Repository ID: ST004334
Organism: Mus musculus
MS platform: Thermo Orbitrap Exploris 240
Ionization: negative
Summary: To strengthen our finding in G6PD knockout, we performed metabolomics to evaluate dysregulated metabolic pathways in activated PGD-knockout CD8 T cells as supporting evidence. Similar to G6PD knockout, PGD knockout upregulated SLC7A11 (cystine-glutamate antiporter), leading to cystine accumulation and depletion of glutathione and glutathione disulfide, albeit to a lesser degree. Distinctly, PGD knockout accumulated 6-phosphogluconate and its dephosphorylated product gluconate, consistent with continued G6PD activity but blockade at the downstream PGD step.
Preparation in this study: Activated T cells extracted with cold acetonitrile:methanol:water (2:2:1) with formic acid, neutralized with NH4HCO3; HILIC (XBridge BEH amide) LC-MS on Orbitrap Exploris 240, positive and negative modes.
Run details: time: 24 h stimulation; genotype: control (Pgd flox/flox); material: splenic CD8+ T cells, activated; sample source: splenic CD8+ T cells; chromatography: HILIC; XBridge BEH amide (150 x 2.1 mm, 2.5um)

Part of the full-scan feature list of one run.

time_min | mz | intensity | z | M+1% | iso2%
8.61 | 130.088 | 1.1e6 | - | - | -
8.64 | 146.046 | 1.0e6 | 1 | 6 | -
8.69 | 146.046 | 1.4e6 | 1 | 5 | -
8.73 | 146.046 | 1.4e6 | 1 | 5 | -
8.80 | 129.039 | 6.7e5 | - | - | -
8.84 | 89.024 | 7.5e6 | - | - | -
8.87 | 128.035 | 5.1e7 | 1 | 6 | 1
8.87 | 130.087 | 6.5e6 | - | - | -
8.89 | 279.060 | 2.4e6 | 1 | 11 | 1
8.89 | 257.078 | 1.3e6 | 1 | 10 | 1
8.92 | 128.035 | 5.0e7 | 1 | 0 | -
8.96 | 94.981 | 6.2e5 | - | - | -
9.04 | 89.024 | 6.6e6 | - | - | -
9.04 | 94.981 | 7.0e5 | - | - | -
9.08 | 130.087 | 5.6e6 | 1 | 0 | -
9.10 | 128.035 | 1.6e7 | - | - | -
9.10 | 94.981 | 6.8e5 | - | - | -
9.12 | 141.017 | 1.2e6 | - | - | -
9.18 | 94.981 | 6.6e5 | - | - | -
9.19 | 141.017 | 1.2e6 | - | - | -
9.23 | 128.036 | 1.1e7 | - | - | -
9.23 | 94.981 | 6.9e5 | - | - | -
9.29 | 130.087 | 7.2e6 | - | - | -
9.29 | 89.024 | 4.5e6 | - | - | -
9.33 | 94.981 | 6.7e5 | - | - | -
9.36 | 128.036 | 7.9e6 | - | - | -
9.38 | 130.087 | 7.2e6 | 1 | 7 | -
9.40 | 89.024 | 4.3e6 | - | - | -
9.48 | 141.017 | 1.4e6 | - | - | -
9.51 | 130.087 | 4.2e6 | - | - | -
9.66 | 148.044 | 6.9e5 | - | - | -
9.68 | 89.024 | 3.8e6 | - | - | -
9.72 | 89.024 | 3.9e6 | - | - | -
9.76 | 141.017 | 1.6e6 | - | - | -
9.82 | 141.017 | 1.7e6 | - | - | -
9.84 | 129.039 | 2.2e6 | - | - | -
9.88 | 128.035 | 4.3e7 | 1 | 0 | -
9.88 | 89.024 | 4.7e6 | - | - | -
9.88 | 130.087 | 1.5e6 | - | - | -
9.95 | 89.024 | 4.9e6 | - | - | -
9.95 | 141.017 | 1.9e6 | - | - | -
9.99 | 128.035 | 6.1e7 | 1 | 0 | 1
10.02 | 279.060 | 2.4e6 | 1 | 11 | 1
10.02 | 257.078 | 1.4e6 | 1 | 10 | 1
10.04 | 128.035 | 6.2e7 | 1 | 0 | 1
10.06 | 308.099 | 1.2e7 | 1 | 13 | 2
10.06 | 129.039 | 3.4e6 | 1 | 1 | -
10.11 | 179.056 | 1.9e6 | - | - | -
10.11 | 215.033 | 7.8e5 | - | - | -
10.16 | 128.035 | 2.4e7 | - | - | -
10.18 | 179.056 | 2.1e6 | 1 | 7 | 1
10.18 | 146.046 | 8.1e5 | - | - | -
10.18 | 132.030 | 6.5e5 | - | - | -
10.18 | 217.003 | 6.5e5 | - | - | -
10.21 | 141.017 | 1.9e6 | 1 | 4 | -
10.21 | 215.033 | 1.5e6 | 1 | 6 | 32
10.26 | 180.067 | 1.4e6 | 1 | 9 | -
10.29 | 367.104 | 1.7e6 | 1 | 13 | 3
10.34 | 89.024 | 3.1e6 | - | - | -
10.34 | 132.030 | 1.9e6 | - | - | -
10.36 | 124.008 | 8.5e6 | - | - | -
10.46 | 132.030 | 5.1e6 | 1 | 5 | 1
10.46 | 94.981 | 6.7e5 | - | - | -
10.47 | 287.052 | 4.2e6 | 1 | 15 | 4
10.47 | 111.020 | 9.0e5 | 1 | 3 | -
10.49 | 173.057 | 1.4e6 | 1 | 6 | -
10.51 | 135.030 | 3.9e6 | 1 | 4 | 1
10.51 | 351.067 | 1.7e6 | 1 | 10 | 7
10.51 | 305.045 | 9.3e5 | 1 | 10 | 3
10.52 | 124.007 | 3.7e7 | 1 | 0 | 4
10.52 | 249.022 | 7.7e6 | 1 | 4 | 9
10.52 | 499.051 | 1.3e6 | 1 | 8 | 15
10.52 | 116.072 | 1.3e6 | - | - | -
10.52 | 271.004 | 1.2e6 | 1 | 3 | 9
10.52 | 125.011 | 7.9e5 | 1 | 2 | 3
10.54 | 124.007 | 3.5e7 | 1 | 0 | 5
10.54 | 180.067 | 1.0e6 | - | - | -
10.55 | 116.072 | 1.5e6 | - | - | -
10.61 | 135.030 | 3.5e6 | - | - | -
10.61 | 116.072 | 2.2e6 | 1 | 5 | -
10.64 | 116.072 | 2.0e6 | 1 | 5 | -
10.73 | 141.017 | 8.4e5 | - | - | -
10.73 | 94.981 | 8.1e5 | - | - | -
11.01 | 89.024 | 3.8e6 | - | - | -
11.01 | 101.024 | 1.9e6 | - | - | -
11.01 | 71.014 | 1.2e6 | - | - | -
11.01 | 143.035 | 1.0e6 | - | - | -
11.01 | 94.981 | 7.7e5 | - | - | -
11.03 | 101.025 | 2.3e6 | - | - | -
11.03 | 113.025 | 1.5e6 | - | - | -
11.05 | 179.056 | 9.5e6 | 1 | 6 | -
11.07 | 89.024 | 5.1e6 | - | - | -
11.07 | 101.025 | 3.3e6 | - | - | -
11.09 | 161.046 | 2.2e6 | - | - | -
11.09 | 217.048 | 6.4e5 | - | - | -
11.11 | 369.119 | 2.0e6 | 1 | 13 | 29
11.12 | 89.024 | 1.3e7 | - | - | -
11.12 | 101.024 | 5.3e6 | - | - | -
11.12 | 71.014 | 3.1e6 | - | - | -
11.14 | 113.025 | 3.3e6 | - | - | -
